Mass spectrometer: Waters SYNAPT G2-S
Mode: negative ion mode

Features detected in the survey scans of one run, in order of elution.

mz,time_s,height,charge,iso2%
287.149,352,2.3e3,-,-
441.176,352,2.0e3,1,-
157.123,352,1.7e3,-,-
291.143,352,1.2e3,-,-
463.158,352,1.2e3,-,-
301.037,352,9.2e2,-,-
427.193,352,8.8e2,1,-
561.134,352,8.4e2,-,-
495.218,352,6.0e2,-,-
456.141,352,5.6e2,-,-
384.146,352,3.3e2,-,-
203.082,352,3.3e2,-,-
473.142,352,3.2e2,-,-
283.059,353,3.8e3,-,-
303.144,353,2.2e3,-,-
525.265,353,2.2e3,-,-
553.097,353,2.1e3,-,-
417.210,353,1.6e3,-,-
349.163,353,1.6e3,1,-
475.085,353,1.2e3,-,-
362.161,353,1.1e3,-,-
332.152,353,1.1e3,-,-
285.063,353,9.6e2,-,-
823.307,353,9.4e2,-,-
541.024,353,7.3e2,-,-
268.037,353,6.7e2,-,-
292.121,353,6.0e2,-,-
162.023,353,5.3e2,-,-
227.038,353,4.2e2,-,-
697.056,353,3.5e2,-,-
313.160,353,3.1e2,-,-
273.076,354,2.1e3,-,-
403.194,354,1.9e3,-,-
513.066,354,1.6e3,-,-
211.097,354,1.5e3,-,-
456.984,354,1.4e3,-,-
363.199,354,1.2e3,-,-
333.154,354,1.2e3,-,-
725.340,354,1.2e3,-,-
397.183,354,1.1e3,-,-
471.084,354,9.4e2,-,-
295.155,354,7.8e2,-,-
486.177,354,7.4e2,-,-
257.047,354,6.2e2,-,-
417.117,354,4.9e2,-,-
218.020,354,4.5e2,-,-
284.149,355,3.8e3,-,-
445.240,355,3.6e3,1,-
427.157,355,2.9e3,-,-
407.170,355,2.5e3,-,-
413.178,355,2.4e3,1,-
404.172,355,2.3e3,1,-
389.178,355,2.0e3,-,-
137.024,355,1.6e3,-,-
445.205,355,1.6e3,-,-
185.118,355,1.5e3,-,-
589.108,355,1.3e3,-,-
227.128,355,1.2e3,-,-
318.136,355,1.1e3,-,-
265.143,355,8.8e2,-,-
455.187,355,8.4e2,-,-
359.017,355,8.2e2,-,-
325.126,355,7.1e2,-,-
395.042,355,7.0e2,-,-
392.168,355,6.4e2,-,-
411.163,355,5.6e2,-,-
529.059,355,5.4e2,-,-
353.031,355,5.3e2,-,-
327.107,355,5.0e2,-,-
357.153,355,5.0e2,-,-
204.981,355,4.9e2,-,-
249.079,355,3.7e2,-,-
417.171,355,3.2e2,-,-
510.227,355,3.1e2,-,-
563.266,356,2.7e3,-,-
508.217,356,2.1e3,-,-
345.152,356,1.1e3,-,-
527.044,356,1.0e3,-,-
425.178,356,9.3e2,-,-
305.014,356,9.0e2,-,-
281.102,356,8.2e2,-,-
419.188,356,7.1e2,-,-
225.112,356,6.9e2,-,-
374.187,356,5.6e2,-,-
283.117,356,4.9e2,-,-
331.136,356,4.4e2,-,-
449.143,356,4.2e2,-,-
181.123,356,3.4e2,-,-
532.217,356,3.2e2,-,-
356.114,356,3.1e2,-,-
531.076,358,5.3e3,-,-
429.209,358,4.5e3,1,-
303.216,358,4.0e3,-,-
175.024,358,3.7e3,-,-
591.224,358,3.5e3,-,-
113.024,358,1.5e3,-,-
239.069,358,1.5e3,-,-
359.168,358,1.4e3,-,-
441.176,358,1.3e3,-,-
181.053,358,1.2e3,-,-
288.126,358,9.3e2,-,-
447.089,358,7.1e2,-,-
395.168,358,5.4e2,-,-
493.132,358,5.3e2,-,-
379.175,358,5.2e2,-,-
405.210,358,4.4e2,-,-
525.227,358,3.6e2,-,-
481.157,359,5.5e3,-,-
285.079,359,4.0e3,1,-
299.055,359,3.2e3,-,-
267.123,359,2.9e3,-,-
321.062,359,2.0e3,-,-
240.123,359,1.5e3,-,-
183.103,359,1.4e3,-,-
378.158,359,9.7e2,-,-
379.083,359,8.8e2,-,-
284.033,359,7.6e2,-,-
797.149,359,5.7e2,-,-
443.225,359,5.6e2,-,-
356.151,359,4.8e2,-,-
330.137,359,4.2e2,-,-
212.002,359,3.9e2,-,-
155.107,360,2.7e3,-,-
332.115,360,2.6e3,1,-
525.030,360,2.3e3,1,-
416.191,360,1.8e3,-,-
401.179,360,1.8e3,-,-
285.169,360,1.7e3,-,-
303.144,360,1.5e3,-,-
359.133,360,1.5e3,-,-
321.090,360,1.4e3,-,-
403.157,360,1.3e3,-,-
197.154,360,1.1e3,-,-
199.097,360,1.0e3,-,-
423.072,360,7.3e2,-,-
355.138,360,5.4e2,-,-
315.180,360,5.2e2,-,-
201.022,360,5.0e2,-,-
337.001,360,4.9e2,-,-
543.040,360,4.7e2,-,-
559.106,360,4.6e2,-,-
343.210,360,3.7e2,-,-
321.134,360,3.5e2,-,-
178.984,360,3.3e2,-,-
358.131,361,3.1e3,-,-
275.004,361,2.3e3,1,19
463.154,361,1.8e3,-,-
415.193,361,1.5e3,-,-
269.138,361,1.3e3,-,-
267.159,361,9.7e2,-,-
461.106,361,8.1e2,-,-
164.071,361,7.9e2,-,-
361.184,361,7.2e2,-,-
247.099,361,4.0e2,-,-
275.094,361,3.6e2,-,-
463.121,362,5.4e3,1,-
367.047,362,5.4e3,-,-
198.113,362,4.9e3,1,-
388.177,362,4.6e3,-,-
367.011,362,4.4e3,1,-
281.138,362,3.6e3,-,-
432.221,362,3.0e3,-,-
250.111,362,2.5e3,-,-
463.103,362,2.5e3,-,-
282.135,362,2.2e3,-,-
364.178,362,2.2e3,-,-
200.129,362,2.0e3,-,-
397.094,362,1.8e3,-,-
268.156,362,1.8e3,-,-
230.139,362,1.8e3,-,-
263.005,362,1.8e3,-,-
273.170,362,1.5e3,-,-
367.174,362,1.3e3,-,-
313.164,362,9.1e2,-,-
480.094,362,7.4e2,-,-
392.990,362,7.3e2,-,-
381.026,362,6.2e2,-,-
116.928,362,5.7e2,-,-
251.095,362,5.4e2,-,-
555.040,362,5.1e2,-,-
377.176,362,5.0e2,-,-
199.996,362,4.5e2,-,-
444.167,362,4.2e2,-,-
287.056,362,3.8e2,-,-
431.224,363,3.4e3,-,-
409.185,363,2.6e3,-,-
411.199,363,2.5e3,-,-
346.131,363,2.4e3,-,-
341.123,363,9.7e2,-,-
283.154,363,6.7e2,-,-
135.045,363,4.9e2,-,-
373.184,364,3.8e3,-,-
475.083,364,3.1e3,-,-
385.184,364,2.0e3,-,-
375.200,364,1.9e3,-,-
495.220,364,1.5e3,1,-
116.035,364,1.3e3,-,-
457.203,364,1.1e3,-,-
387.163,365,4.3e3,-,-
507.147,365,2.0e3,-,-
256.155,365,1.9e3,-,-
435.130,365,4.2e2,-,-
438.863,366,7.7e2,-,-
698.301,366,6.2e2,-,-
241.144,366,5.9e2,-,-
213.113,367,3.2e3,-,-
439.033,367,6.4e2,-,-
196.097,367,6.3e2,-,-
690.295,367,6.2e2,-,-
438.777,367,5.9e2,-,-
437.934,367,5.4e2,-,-
441.209,367,4.9e2,-,-
459.064,367,4.0e2,-,-
335.169,368,3.0e3,-,-
438.671,368,5.8e2,-,-
239.091,370,1.3e3,-,-
459.220,370,9.5e2,-,-
456.165,370,6.0e2,-,-
386.161,370,3.9e2,-,-
459.512,370,3.1e2,-,-
387.200,371,4.9e3,-,-
490.105,372,3.7e2,-,-
431.225,373,4.8e3,-,-
201.113,373,3.1e3,-,-
381.156,373,2.8e3,-,-
348.146,373,1.1e3,-,-
387.163,374,2.2e3,-,-
119.050,374,4.1e2,-,-
401.179,375,4.2e3,-,-
419.225,375,4.1e3,1,-
263.004,375,3.4e3,-,-
489.063,375,3.0e3,-,-
241.086,375,2.8e3,1,-
245.049,375,1.5e3,-,-
347.169,375,1.4e3,-,-
233.094,375,1.2e3,-,-
343.024,375,1.1e3,-,-
121.030,375,6.3e2,-,-
359.169,375,5.2e2,-,-
660.112,375,4.8e2,-,-
285.170,375,4.6e2,-,-
475.121,376,2.1e3,-,-
255.159,376,2.0e3,-,-
411.200,376,1.9e3,-,-
440.990,376,1.7e3,-,-
393.062,376,1.6e3,-,-
429.210,376,1.4e3,1,-
665.071,376,1.1e3,-,-
135.045,376,7.4e2,-,-
378.156,376,6.1e2,-,-
269.175,376,5.0e2,-,-
147.045,376,3.4e2,-,-
285.133,377,2.2e3,-,-
577.247,377,1.8e3,-,-
495.220,377,1.5e3,1,-
284.149,377,9.8e2,-,-
264.124,377,9.7e2,-,-
458.236,377,9.3e2,-,-
407.130,377,6.8e2,-,-
461.234,377,6.3e2,-,-
319.157,377,5.1e2,-,-
149.061,378,2.4e3,1,-
475.084,378,2.2e3,-,-
427.159,378,1.7e3,-,-
399.163,378,1.6e3,-,-
371.130,378,1.6e3,-,-
319.047,378,1.4e3,-,-
423.125,378,1.2e3,-,-
329.116,378,1.2e3,-,-
266.139,378,8.5e2,-,-
445.241,378,8.1e2,-,-
332.151,378,4.9e2,-,-
217.017,378,4.9e2,-,-
525.230,379,5.7e3,1,11
337.130,379,3.7e3,-,-
375.201,379,2.6e3,-,-
371.206,379,2.6e3,-,-
411.163,379,2.1e3,-,-
273.076,379,2.0e3,-,-
271.154,379,1.8e3,-,-
385.184,379,1.6e3,1,-
292.121,379,1.6e3,-,-
413.179,379,1.2e3,-,-
361.185,379,8.3e2,-,-
349.130,379,7.7e2,-,-
245.012,379,4.6e2,-,-
395.169,379,3.9e2,-,-
329.159,380,3.4e3,-,-
196.098,380,1.3e3,-,-
497.197,380,1.1e3,-,-
164.071,380,7.2e2,-,-
403.195,380,6.8e2,-,-
207.994,380,6.0e2,-,-
443.225,380,4.1e2,-,-
297.112,380,3.4e2,-,-
175.024,382,5.1e3,-,-
113.024,382,3.4e3,1,-
348.147,382,3.2e3,1,-
334.165,382,2.8e3,-,-
155.107,382,1.7e3,-,-
297.169,382,1.5e3,-,-
489.100,382,1.4e3,-,-
455.189,382,1.3e3,-,-
407.170,382,9.2e2,-,-
296.186,382,6.4e2,-,-
487.216,382,4.3e2,-,-
693.030,382,3.8e2,-,-
304.120,383,4.5e3,-,-
215.128,383,2.8e3,-,-
267.123,383,1.7e3,-,-
193.035,383,1.2e3,-,-
399.200,383,1.2e3,-,-
240.124,383,1.1e3,-,-
433.206,383,1.1e3,-,-
414.182,383,4.0e2,-,-
535.143,384,3.8e3,-,-
392.135,384,2.2e3,-,-
429.174,384,1.9e3,1,-
457.205,384,1.8e3,-,-
263.128,384,1.2e3,-,-
307.030,384,1.1e3,-,-
235.133,384,1.1e3,-,-
459.218,384,9.4e2,-,-
386.162,384,7.2e2,-,-
200.497,384,5.5e2,-,-
327.143,384,4.9e2,-,-
467.153,384,4.9e2,-,-
377.128,384,4.7e2,-,-
431.189,384,3.6e2,-,-
354.191,384,3.3e2,-,-
358.131,385,4.8e3,1,-
364.178,385,3.4e3,-,-
470.182,385,2.4e3,1,-
249.115,385,2.1e3,-,-
270.170,385,1.7e3,-,-
344.152,385,1.6e3,-,-
437.177,385,1.2e3,-,-
468.948,385,8.6e2,-,-
214.145,385,8.6e2,-,-
346.131,385,8.5e2,-,-
337.085,385,6.9e2,-,-
274.111,385,6.0e2,-,-
720.986,385,5.7e2,-,-
163.040,385,5.7e2,-,-
276.127,385,5.6e2,-,-
565.213,385,4.1e2,-,-
161.100,386,4.1e3,-,-
461.105,386,3.9e3,-,-
431.226,386,2.1e3,-,-
388.177,386,1.3e3,-,-
367.175,386,1.1e3,-,-
243.160,386,1.1e3,-,-
497.071,386,7.9e2,1,-
310.164,386,7.9e2,-,-
423.163,386,7.0e2,-,-
451.157,386,6.1e2,-,-
225.055,386,6.0e2,-,-
379.010,386,6.0e2,-,-
511.247,386,5.2e2,-,-
421.187,386,3.9e2,-,-
290.999,386,3.8e2,-,-
343.140,386,3.4e2,-,-
441.084,386,3.4e2,-,-
212.128,387,5.1e3,-,-
329.159,387,4.6e3,-,-
283.060,387,4.6e3,-,-
473.069,387,3.1e3,-,-
268.035,387,2.7e3,-,-
515.152,387,2.0e3,-,-
297.039,387,1.8e3,-,-
691.181,387,1.4e3,-,-
362.161,387,6.6e2,-,-
469.202,387,4.5e2,-,-
421.148,387,4.2e2,-,-
427.194,388,4.5e3,1,-
431.172,388,1.9e3,-,-
267.123,388,1.4e3,-,-
389.215,388,1.0e3,-,-
299.185,388,5.7e2,-,-
284.149,388,5.6e2,-,-
318.135,388,3.3e2,-,-
215.128,389,3.5e3,-,-
345.147,389,3.5e3,-,-
370.983,389,1.1e3,-,-
378.140,389,8.1e2,-,-
365.998,389,6.9e2,-,-
511.214,389,5.5e2,-,-
241.049,389,4.1e2,-,-
397.184,389,4.0e2,-,-
261.113,389,3.8e2,-,-
453.210,389,3.6e2,-,-
481.203,389,3.1e2,-,-
348.184,389,3.1e2,-,-
337.037,390,5.0e3,1,-
285.039,390,2.5e3,1,-
222.113,390,2.3e3,-,-
393.026,390,1.7e3,-,-
268.155,390,1.3e3,-,-
243.033,390,6.5e2,-,-
328.121,390,5.7e2,-,-
